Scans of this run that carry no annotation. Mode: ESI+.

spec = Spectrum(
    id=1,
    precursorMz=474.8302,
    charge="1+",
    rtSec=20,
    mz=[84.9592, 96.9251, 140.9148, 158.9301, 168.8769],
    h=[82, 12, 100, 7, 5]
)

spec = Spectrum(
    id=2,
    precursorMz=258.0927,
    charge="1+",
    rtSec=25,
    mz=[56.9635, 72.9349, 77.0396, 82.9798, 96.9282, 111.9082],
    h=[100, 55, 41, 77, 45, 40]
)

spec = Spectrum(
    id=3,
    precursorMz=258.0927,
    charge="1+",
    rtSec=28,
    mz=[52.0303, 56.9646, 64.9338, 72.9386, 96.9263, 98.9761, 112.9248, 155.8986, 174.8875, 221.9473],
    h=[24, 100, 17, 39, 13, 35, 36, 4, 15, 32]
)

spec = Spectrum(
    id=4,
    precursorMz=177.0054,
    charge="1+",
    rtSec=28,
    mz=[55.9331, 56.9355, 56.9440, 56.9634, 60.9865, 63.9257, 65.0408, 72.9368, 95.9192, 115.9086, 134.9028, 135.9087, 136.9031, 150.0401, 155.8973],
    h=[38, 3, 14, 100, 8, 4, 18, 9, 14, 17, 6, 5, 13, 5, 26]
)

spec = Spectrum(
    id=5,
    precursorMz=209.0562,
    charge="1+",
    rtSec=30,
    mz=[51.0215, 51.9385, 55.9330, 56.9631, 59.0074, 60.9861, 63.9268, 65.9270, 68.9997, 114.9020, 155.8951, 157.8996, 181.9140],
    h=[13, 15, 3, 5, 5, 100, 3, 5, 10, 8, 3, 4, 2]
)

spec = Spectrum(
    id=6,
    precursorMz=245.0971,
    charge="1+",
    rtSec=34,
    mz=[55.9330, 56.9655, 59.0060, 60.9826, 64.9231, 70.0638, 70.9200, 70.9548, 71.0686, 80.0460, 92.0365, 103.0508, 111.8899, 127.8578, 129.0480],
    h=[59, 26, 25, 49, 26, 100, 8, 40, 12, 35, 21, 41, 3, 56, 22]
)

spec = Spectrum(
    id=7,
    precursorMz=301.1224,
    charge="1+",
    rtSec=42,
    mz=[55.0522, 55.9316, 56.0473, 56.9642, 57.0297, 63.0224, 66.9824, 69.0672, 72.9357, 81.9494, 85.0237, 91.0505, 116.9236, 146.0937, 148.9843, 155.8964, 175.9228, 199.0620],
    h=[71, 38, 100, 47, 32, 33, 36, 67, 58, 32, 66, 56, 32, 63, 32, 87, 30, 49]
)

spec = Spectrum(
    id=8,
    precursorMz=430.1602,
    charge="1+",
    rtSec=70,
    mz=[53.0322, 55.0104, 56.0432, 57.0267, 58.0576, 70.0578, 81.0249, 82.0286, 84.0333, 84.0696, 99.0565, 101.0558, 106.9999, 109.0158, 110.0150, 136.0247, 137.0078, 138.0112],
    h=[14, 8, 10, 11, 19, 8, 41, 4, 9, 5, 4, 6, 11, 19, 5, 5, 100, 10]
)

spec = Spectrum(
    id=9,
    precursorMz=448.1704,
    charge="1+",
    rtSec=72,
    mz=[53.0316, 55.0118, 56.0420, 57.0264, 58.0580, 59.0419, 70.0580, 71.0508, 74.0527, 81.0249, 106.9993, 109.0164, 136.0449, 137.0085, 138.0090, 139.0131, 164.0518, 194.0555],
    h=[4, 4, 14, 7, 4, 3, 2, 3, 24, 15, 5, 16, 3, 100, 10, 3, 2, 3]
)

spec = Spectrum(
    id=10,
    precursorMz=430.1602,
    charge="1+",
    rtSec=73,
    mz=[53.0322, 55.0121, 56.0425, 57.0275, 58.0591, 59.0426, 59.0613, 81.0238, 82.0251, 84.0337, 86.0522, 89.0699, 107.0008, 109.0165, 136.0437, 137.0082, 138.0141, 192.0467],
    h=[11, 10, 11, 16, 30, 5, 4, 30, 2, 8, 4, 3, 13, 19, 3, 100, 6, 2]
)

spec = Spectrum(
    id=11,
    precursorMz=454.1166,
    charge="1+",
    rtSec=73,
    mz=[57.0259, 58.0578, 176.9799, 177.9867, 178.9715, 184.9934, 185.9921, 186.9731, 186.9861, 213.9926, 234.0060, 238.9874, 239.9967, 240.9813, 241.9814, 252.9970, 267.9878, 296.0093],
    h=[34, 26, 31, 50, 19, 18, 23, 27, 18, 20, 16, 38, 90, 100, 23, 17, 29, 25]
)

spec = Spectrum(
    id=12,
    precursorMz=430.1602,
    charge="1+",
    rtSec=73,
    mz=[53.0314, 55.0112, 56.0424, 57.0271, 58.0587, 70.0567, 81.0241, 84.0338, 91.0429, 93.0257, 107.0006, 109.0156, 121.0141, 136.0217, 137.0080, 138.0115, 147.0234, 161.0464],
    h=[16, 14, 7, 14, 30, 6, 43, 5, 6, 4, 15, 18, 4, 8, 100, 10, 4, 5]
)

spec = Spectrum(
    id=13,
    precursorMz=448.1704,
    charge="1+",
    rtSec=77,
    mz=[56.0405, 57.0245, 58.0552, 74.0486, 81.0218, 86.0463, 106.9968, 109.0119, 123.0211, 137.0031, 138.0047, 139.0048, 194.0511],
    h=[7, 2, 2, 23, 12, 3, 4, 12, 2, 100, 8, 4, 3]
)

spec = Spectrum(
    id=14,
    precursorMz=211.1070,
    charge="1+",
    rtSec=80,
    mz=[51.0205, 53.0379, 55.0173, 56.0234, 58.0630, 81.0322, 107.0113],
    h=[4, 100, 90, 4, 3, 17, 4]
)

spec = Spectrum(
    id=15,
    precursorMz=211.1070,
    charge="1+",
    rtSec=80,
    mz=[51.0215, 52.0264, 53.0380, 54.0391, 55.0179, 56.0205, 58.0632, 63.0209, 65.0013, 81.0326, 82.0345],
    h=[4, 4, 100, 5, 55, 6, 5, 13, 2, 52, 7]
)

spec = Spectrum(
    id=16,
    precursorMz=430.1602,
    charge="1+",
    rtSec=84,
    mz=[53.0329, 55.0115, 56.0439, 57.0289, 58.0585, 81.0253, 84.0366, 86.0495, 101.0568, 107.0011, 109.0152, 111.0815, 136.0282, 137.0092, 138.0150, 140.1011, 156.0648, 194.0735],
    h=[9, 7, 14, 5, 25, 29, 5, 2, 3, 6, 23, 3, 4, 100, 5, 3, 3, 2]
)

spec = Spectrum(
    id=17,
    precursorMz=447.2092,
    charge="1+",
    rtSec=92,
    mz=[53.0319, 55.0120, 56.0406, 74.0509, 81.0231, 91.0460, 106.9995, 109.0129, 137.0046, 138.0092, 149.0618, 183.0649, 189.0559, 194.0515, 240.7629, 375.0462],
    h=[4, 11, 21, 66, 38, 3, 12, 22, 100, 14, 8, 15, 14, 9, 4, 4]
)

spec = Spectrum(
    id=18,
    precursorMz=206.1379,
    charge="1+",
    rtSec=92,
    mz=[53.0304, 54.0252, 55.0476, 56.0406, 58.0567, 70.0564, 71.0629, 77.0280, 86.0813],
    h=[32, 41, 67, 53, 27, 78, 100, 11, 8]
)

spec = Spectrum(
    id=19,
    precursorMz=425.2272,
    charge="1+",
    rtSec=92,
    mz=[55.0465, 57.0263, 65.0281, 71.0629, 86.0852, 87.0897, 91.0422, 92.0436, 105.0564, 119.0338, 120.0380, 132.0544, 176.0433],
    h=[14, 3, 5, 8, 49, 4, 73, 4, 5, 100, 12, 2, 2]
)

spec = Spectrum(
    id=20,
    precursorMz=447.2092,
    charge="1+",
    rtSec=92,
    mz=[53.0364, 55.0106, 56.0429, 70.0605, 74.0529, 84.0714, 107.0005, 109.0172, 109.0879, 115.0706, 123.0289, 130.0554, 137.0089, 138.0163, 147.0301, 188.0468, 194.0570, 369.0812],
    h=[9, 8, 29, 8, 39, 7, 16, 17, 7, 6, 7, 9, 100, 7, 8, 13, 12, 8]
)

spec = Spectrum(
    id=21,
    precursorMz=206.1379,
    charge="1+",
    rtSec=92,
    mz=[50.0065, 51.0180, 53.0313, 55.0341, 55.0497, 56.0438, 65.0298, 70.0577, 71.0653, 89.0339, 91.0453, 103.0443, 117.0569],
    h=[7, 6, 17, 9, 33, 57, 24, 100, 35, 13, 6, 25, 9]
)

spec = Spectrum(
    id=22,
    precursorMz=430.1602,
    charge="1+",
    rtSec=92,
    mz=[53.0340, 55.0119, 56.0433, 57.0277, 58.0590, 59.0419, 77.0271, 81.0252, 84.0353, 84.0695, 107.0045, 109.0179, 110.0187, 136.0213, 137.0095, 138.0122, 141.0904, 149.0168],
    h=[12, 23, 21, 7, 29, 6, 3, 46, 10, 4, 8, 21, 6, 4, 100, 9, 3, 3]
)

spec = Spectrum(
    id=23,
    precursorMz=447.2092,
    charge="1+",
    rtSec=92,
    mz=[55.0117, 56.0422, 57.0405, 58.0591, 59.0424, 74.0498, 80.0366, 81.0240, 82.0598, 85.0736, 109.0145, 120.0677, 136.0196, 137.0070, 138.0075, 138.0182, 141.0858, 162.0721],
    h=[5, 13, 7, 15, 4, 13, 4, 22, 5, 4, 8, 7, 4, 100, 6, 5, 7, 5]
)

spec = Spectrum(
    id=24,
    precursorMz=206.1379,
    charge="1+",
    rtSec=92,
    mz=[52.0233, 53.9613, 55.0480, 56.0418, 65.0275, 70.0567, 71.0642, 80.0403, 84.0710, 89.0269, 92.0380, 134.9789, 151.0398],
    h=[31, 3, 44, 73, 15, 53, 100, 15, 9, 8, 43, 6, 6]
)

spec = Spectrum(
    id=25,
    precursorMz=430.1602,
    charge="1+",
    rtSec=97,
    mz=[53.0324, 55.0117, 56.0429, 57.0269, 58.0596, 75.0840, 81.0247, 82.0286, 84.0358, 86.0509, 101.0596, 107.0013, 109.0172, 115.0737, 137.0089, 138.0120, 192.0432],
    h=[5, 12, 14, 7, 25, 5, 31, 3, 4, 2, 2, 3, 27, 2, 100, 7, 2]
)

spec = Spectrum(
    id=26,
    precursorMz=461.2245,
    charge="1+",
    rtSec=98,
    mz=[55.0445, 79.0432, 81.0256, 81.0588, 86.0863, 91.0417, 103.0430, 106.9996, 109.0162, 118.0497, 123.0270, 137.0071, 148.1004, 151.0219, 154.0577, 216.0712, 219.0694, 315.1104],
    h=[32, 41, 100, 71, 30, 39, 37, 32, 40, 29, 29, 54, 30, 36, 38, 51, 30, 29]
)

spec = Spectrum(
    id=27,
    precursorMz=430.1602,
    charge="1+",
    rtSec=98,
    mz=[53.0319, 55.0119, 56.0044, 56.0436, 57.0263, 58.0587, 59.0420, 81.0236, 84.0333, 85.0656, 86.0503, 101.0559, 106.9977, 109.0157, 137.0081, 138.0090, 139.0077, 141.0853],
    h=[10, 11, 3, 15, 13, 28, 5, 46, 5, 3, 4, 6, 17, 16, 100, 19, 3, 3]
)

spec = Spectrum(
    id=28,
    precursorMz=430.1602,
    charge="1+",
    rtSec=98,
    mz=[53.0323, 55.0112, 55.0507, 56.0077, 56.0432, 57.0271, 58.0584, 74.0535, 81.0241, 84.0372, 84.0715, 85.0669, 86.0508, 101.0612, 106.9986, 109.0161, 137.0087, 138.0110],
    h=[5, 10, 4, 6, 18, 16, 24, 3, 43, 6, 3, 3, 5, 4, 7, 27, 100, 13]
)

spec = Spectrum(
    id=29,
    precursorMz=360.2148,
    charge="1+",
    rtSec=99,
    mz=[55.0486, 65.0315, 67.0462, 77.0299, 79.0461, 80.0540, 81.0605, 91.0438, 92.0464, 93.0578, 95.0379, 95.0750, 107.0382, 117.0557, 118.0509, 119.0365, 123.0306, 136.0622],
    h=[22, 15, 40, 38, 13, 6, 10, 100, 9, 11, 25, 11, 13, 7, 5, 9, 10, 6]
)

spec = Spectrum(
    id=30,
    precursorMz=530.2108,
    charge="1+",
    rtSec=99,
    mz=[81.0314, 86.0936, 107.0499, 117.0548, 132.0430, 137.0239, 160.0364, 161.0391, 196.0741, 199.0602, 214.0836, 224.0732, 225.0677, 226.0830, 227.0535, 242.0769, 270.0735, 271.0749],
    h=[10, 9, 12, 9, 23, 21, 39, 19, 18, 10, 49, 18, 14, 14, 11, 57, 100, 15]
)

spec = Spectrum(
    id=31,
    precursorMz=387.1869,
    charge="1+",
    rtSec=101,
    mz=[55.0321, 70.0331, 71.0436, 79.0211, 81.0371, 86.0628, 91.0182, 95.0438, 103.0157, 105.0310, 107.9841, 143.0267, 155.0225, 158.0281, 159.0208, 268.9977, 281.9699, 339.0443],
    h=[100, 47, 37, 12, 13, 82, 30, 54, 45, 30, 47, 22, 12, 17, 12, 24, 17, 13]
)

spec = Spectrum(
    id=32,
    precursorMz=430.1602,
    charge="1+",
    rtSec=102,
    mz=[53.0167, 54.9948, 55.0312, 56.0270, 57.0097, 58.0413, 81.0006, 81.0371, 86.0262, 91.0165, 105.0266, 106.9681, 108.9838, 119.0345, 136.9678, 137.9700, 143.0266, 145.0418],
    h=[12, 17, 8, 12, 10, 18, 35, 7, 7, 15, 15, 10, 18, 7, 100, 10, 8, 7]
)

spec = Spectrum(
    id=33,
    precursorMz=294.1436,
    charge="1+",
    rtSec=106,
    mz=[53.0229, 55.0028, 55.9976, 56.0344, 57.0205, 57.0404, 58.0204, 58.0491, 63.0037, 77.0158, 81.0104, 91.0275, 106.9797, 108.9962, 136.9809, 141.0315, 165.9517, 192.0274],
    h=[94, 76, 52, 100, 16, 15, 28, 74, 19, 12, 90, 44, 20, 34, 59, 11, 21, 13]
)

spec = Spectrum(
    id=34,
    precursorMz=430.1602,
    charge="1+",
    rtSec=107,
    mz=[53.0229, 55.0018, 55.0346, 56.0329, 57.0158, 58.0479, 75.0683, 81.0092, 84.0194, 84.0548, 85.0508, 86.0354, 106.9803, 108.9961, 136.9829, 137.9873, 192.0047, 213.9627],
    h=[9, 11, 5, 10, 12, 19, 3, 44, 7, 2, 4, 3, 8, 18, 100, 5, 3, 3]
)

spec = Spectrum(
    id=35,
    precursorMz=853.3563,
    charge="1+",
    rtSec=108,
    mz=[115.0332, 285.1383, 286.1425, 311.1518, 362.0729, 364.0922, 390.1042, 408.0735, 447.1224, 452.0978, 533.1769, 577.1844, 595.2042, 621.2020, 634.2382, 639.2210, 678.2565, 678.2765],
    h=[10, 100, 15, 12, 9, 11, 14, 9, 22, 16, 9, 35, 17, 13, 16, 20, 11, 9]
)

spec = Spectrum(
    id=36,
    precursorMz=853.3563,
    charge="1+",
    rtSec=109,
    mz=[228.1201, 285.1379, 311.1492, 329.1708, 364.0915, 390.0956, 408.0753, 447.1277, 551.2047, 577.1819, 578.1924, 596.2070, 621.2090, 622.2142, 634.2393, 635.2482, 639.2233, 678.2526],
    h=[14, 100, 14, 15, 23, 16, 20, 17, 20, 71, 22, 14, 26, 17, 13, 21, 17, 18]
)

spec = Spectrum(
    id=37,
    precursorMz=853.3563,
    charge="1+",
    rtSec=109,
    mz=[285.1391, 293.0524, 372.0923, 373.0833, 408.0779, 429.1126, 447.1155, 452.1039, 459.1547, 491.1488, 551.1992, 552.2174, 577.1882, 578.1861, 621.2079, 634.2442, 639.2216, 678.2697],
    h=[100, 16, 20, 21, 18, 15, 17, 19, 20, 16, 31, 16, 60, 20, 24, 24, 31, 19]
)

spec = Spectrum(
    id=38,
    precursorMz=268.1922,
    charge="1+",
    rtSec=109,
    mz=[65.0378, 66.0447, 77.0370, 80.0485, 91.0531, 92.0535, 93.0552, 107.0593, 117.0560, 118.0639, 128.0621, 130.0604, 139.0508, 140.0535, 166.0639, 167.0717, 168.0771, 169.0817],
    h=[27, 16, 61, 49, 24, 15, 20, 44, 24, 46, 16, 14, 14, 17, 20, 100, 29, 13]
)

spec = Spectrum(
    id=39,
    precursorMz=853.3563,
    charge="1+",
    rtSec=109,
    mz=[86.0954, 285.1347, 361.0594, 364.0807, 390.1010, 401.1170, 408.0746, 447.1216, 465.0895, 533.2012, 551.2072, 577.1816, 595.1942, 621.2078, 622.2159, 634.2427, 639.2178, 678.2548],
    h=[19, 72, 22, 31, 37, 25, 36, 28, 21, 25, 26, 100, 31, 31, 24, 21, 19, 24]
)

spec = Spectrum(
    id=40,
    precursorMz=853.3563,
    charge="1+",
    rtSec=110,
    mz=[267.0697, 285.1410, 329.1620, 346.0668, 390.0995, 407.0788, 459.1636, 492.1448, 533.1874, 551.2014, 577.1842, 578.1840, 595.1859, 621.2171, 622.2064, 634.2393, 652.2407, 678.2580],
    h=[23, 30, 24, 27, 49, 25, 25, 24, 30, 57, 100, 50, 24, 39, 30, 28, 25, 30]
)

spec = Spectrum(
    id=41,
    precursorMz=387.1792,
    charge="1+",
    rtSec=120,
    mz=[65.0110, 69.0061, 77.0133, 78.0185, 79.0289, 80.0322, 91.0330, 103.0350, 104.0391, 105.0521, 106.0565],
    h=[3, 3, 59, 4, 45, 4, 11, 18, 2, 100, 8]
)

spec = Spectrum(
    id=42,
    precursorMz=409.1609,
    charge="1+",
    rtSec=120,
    mz=[55.0236, 57.9094, 93.0436, 105.0558, 120.0297, 128.0378, 168.0614, 182.1025, 205.1555, 236.1411, 266.1117, 293.2646, 293.2819],
    h=[47, 48, 100, 46, 33, 55, 56, 95, 84, 62, 37, 52, 14]
)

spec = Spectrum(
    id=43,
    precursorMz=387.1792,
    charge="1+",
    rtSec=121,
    mz=[51.0172, 53.0337, 55.0468, 77.0299, 79.0451, 80.0484, 91.0434, 93.0587, 103.0424, 105.0583, 106.0602],
    h=[4, 2, 3, 47, 49, 3, 10, 3, 21, 100, 11]
)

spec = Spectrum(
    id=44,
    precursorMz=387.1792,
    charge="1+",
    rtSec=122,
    mz=[51.0137, 55.0117, 65.0301, 77.0292, 78.0326, 79.0448, 80.0504, 91.0426, 93.0549, 103.0424, 104.0437, 105.0578, 106.0587, 119.0337],
    h=[3, 2, 5, 37, 4, 60, 5, 12, 4, 26, 4, 100, 10, 2]
)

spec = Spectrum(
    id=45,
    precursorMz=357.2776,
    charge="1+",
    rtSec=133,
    mz=[54.9946, 55.0322, 65.0125, 67.0270, 77.0069, 79.0220, 81.0373, 91.0173, 93.0305, 95.0465, 103.0109, 105.0267, 107.0411, 117.0211, 119.0376, 121.0519, 131.0327, 133.0431],
    h=[14, 100, 14, 80, 48, 71, 52, 63, 62, 29, 14, 70, 24, 16, 14, 15, 15, 14]
)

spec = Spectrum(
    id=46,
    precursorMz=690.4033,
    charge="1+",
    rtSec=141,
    mz=[128.0285, 174.1224, 185.0466, 197.0463, 203.1497, 227.0969, 253.1561, 310.1317, 340.1077, 340.1768, 373.1956, 373.2124, 391.2188, 432.2357, 433.2325, 448.2412, 460.2327, 478.2449],
    h=[77, 36, 36, 60, 31, 46, 34, 33, 40, 31, 43, 31, 100, 39, 36, 33, 31, 67]
)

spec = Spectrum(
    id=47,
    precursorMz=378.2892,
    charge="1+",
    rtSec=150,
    mz=[55.0534, 65.0380, 80.0484, 81.0579, 83.0826, 92.0467, 93.0563, 107.0591, 108.0663, 119.0590, 135.0808, 166.0658, 167.0708, 168.0776, 169.0826, 183.0902, 184.0978, 195.0890],
    h=[29, 7, 7, 7, 5, 6, 23, 29, 8, 16, 6, 6, 100, 40, 6, 15, 54, 9]
)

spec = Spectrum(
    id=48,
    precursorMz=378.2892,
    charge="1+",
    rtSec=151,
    mz=[55.0313, 81.0239, 92.0126, 93.0195, 107.0158, 108.0244, 116.9944, 119.0112, 143.0115, 165.9964, 167.0046, 168.0118, 169.0149, 183.0188, 184.0243, 185.0275, 195.0092, 210.0133],
    h=[43, 6, 14, 22, 28, 9, 10, 15, 5, 10, 100, 37, 9, 13, 59, 11, 8, 6]
)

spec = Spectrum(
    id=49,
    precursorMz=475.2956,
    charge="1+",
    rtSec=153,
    mz=[55.0643, 57.0795, 58.0833, 67.0635, 77.0517, 78.0546, 80.9848, 91.0693, 92.0713, 105.0878, 147.1420, 152.0868, 153.0949, 154.0972, 175.0454, 215.0637, 251.0887, 252.0887],
    h=[5, 100, 5, 4, 25, 5, 2, 17, 3, 5, 4, 11, 7, 4, 6, 4, 13, 3]
)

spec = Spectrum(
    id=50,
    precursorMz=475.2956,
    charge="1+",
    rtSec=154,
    mz=[57.0791, 58.0817, 77.0512, 78.0550, 79.0646, 91.0685, 95.0664, 106.0892, 117.0882, 152.0863, 153.0931, 154.1049, 157.0287, 175.0405, 208.1628, 215.0613, 233.0692, 251.0894],
    h=[100, 8, 43, 6, 3, 16, 4, 4, 3, 24, 6, 4, 3, 9, 4, 7, 6, 15]
)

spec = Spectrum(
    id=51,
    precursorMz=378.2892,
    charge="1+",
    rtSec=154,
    mz=[55.0627, 81.0723, 93.0710, 94.0773, 106.0725, 107.0766, 119.0786, 120.0833, 135.0869, 166.0947, 167.0999, 168.1053, 169.1085, 183.1212, 184.1297, 185.1356, 195.1207, 211.1462],
    h=[46, 10, 39, 7, 4, 29, 30, 8, 4, 11, 100, 35, 9, 14, 56, 7, 9, 4]
)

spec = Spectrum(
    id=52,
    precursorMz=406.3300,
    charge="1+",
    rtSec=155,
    mz=[57.0791, 65.0481, 67.0674, 70.0760, 88.0895, 91.0691, 92.0723, 181.1080, 183.1266, 184.1289],
    h=[17, 5, 2, 11, 6, 100, 4, 2, 3, 2]
)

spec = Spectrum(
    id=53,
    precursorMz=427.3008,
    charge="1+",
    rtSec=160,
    mz=[54.9956, 55.0338, 57.0097, 57.0447, 58.0434, 80.9995, 82.0038, 84.0052, 86.0261, 91.0131, 95.0434, 96.0388, 105.0231, 113.0134, 119.0348, 136.9658, 157.0121, 162.0116],
    h=[25, 28, 75, 70, 100, 42, 27, 44, 26, 25, 29, 23, 26, 24, 36, 37, 26, 31]
)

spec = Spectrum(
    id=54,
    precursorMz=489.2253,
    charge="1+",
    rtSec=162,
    mz=[77.0303, 79.0454, 91.0436, 103.0432, 105.0584, 106.0616, 119.0363],
    h=[9, 11, 7, 6, 100, 10, 5]
)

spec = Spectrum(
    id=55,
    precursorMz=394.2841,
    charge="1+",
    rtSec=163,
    mz=[55.0480, 92.0412, 93.0468, 94.0489, 106.0405, 107.0486, 108.0563, 120.0664, 129.0542, 133.0225, 134.0321, 166.0426, 167.0528, 168.0574, 169.0644, 183.0730, 184.0793, 185.0831],
    h=[82, 29, 75, 12, 40, 71, 16, 14, 12, 14, 44, 23, 40, 24, 25, 61, 100, 23]
)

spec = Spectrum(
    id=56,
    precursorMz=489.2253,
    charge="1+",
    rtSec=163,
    mz=[77.0296, 79.0453, 91.0442, 103.0417, 104.0438, 105.0579, 106.0609, 119.0355],
    h=[10, 13, 6, 5, 3, 100, 8, 3]
)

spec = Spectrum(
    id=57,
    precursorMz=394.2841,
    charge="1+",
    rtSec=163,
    mz=[55.0479, 65.0306, 77.0292, 80.0399, 92.0392, 93.0466, 94.0513, 107.0486, 108.0529, 118.0489, 120.0665, 134.0321, 166.0466, 167.0533, 182.0597, 183.0704, 184.0782, 185.0787],
    h=[71, 42, 10, 22, 17, 100, 17, 44, 16, 14, 17, 12, 12, 39, 10, 90, 96, 16]
)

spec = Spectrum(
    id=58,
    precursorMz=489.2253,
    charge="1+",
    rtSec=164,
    mz=[65.0112, 77.0055, 79.0218, 91.0179, 93.0323, 103.0099, 105.0267, 106.0308, 119.0013, 145.0392],
    h=[3, 10, 15, 8, 3, 7, 100, 8, 7, 3]
)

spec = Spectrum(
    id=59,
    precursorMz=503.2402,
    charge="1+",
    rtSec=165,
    mz=[55.0523, 77.0374, 79.0527, 91.0537, 93.0697, 103.0527, 105.0688, 106.0714, 117.0667, 118.0638, 119.0499, 119.0839, 120.0896, 145.0867, 158.0976, 174.1267, 198.1236, 316.1902],
    h=[7, 11, 27, 20, 5, 6, 100, 6, 9, 6, 6, 79, 7, 5, 5, 7, 10, 7]
)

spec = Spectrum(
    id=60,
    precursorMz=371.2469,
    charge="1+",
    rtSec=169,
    mz=[157.0863, 158.0934, 181.0834, 182.0946, 184.1118, 185.1105, 324.1586, 325.1691, 339.1854, 340.1890, 341.1923, 355.2292],
    h=[17, 8, 3, 9, 14, 2, 3, 8, 100, 31, 7, 3]
)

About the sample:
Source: Antarctic bacteria
Instrument: Agilent QTOF
Treatment: lipopolysaccharide (LPS)
Medium: CGA
Project: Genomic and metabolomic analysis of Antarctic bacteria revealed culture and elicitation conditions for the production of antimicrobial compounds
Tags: Metabolome, Antarctic, Bacteria
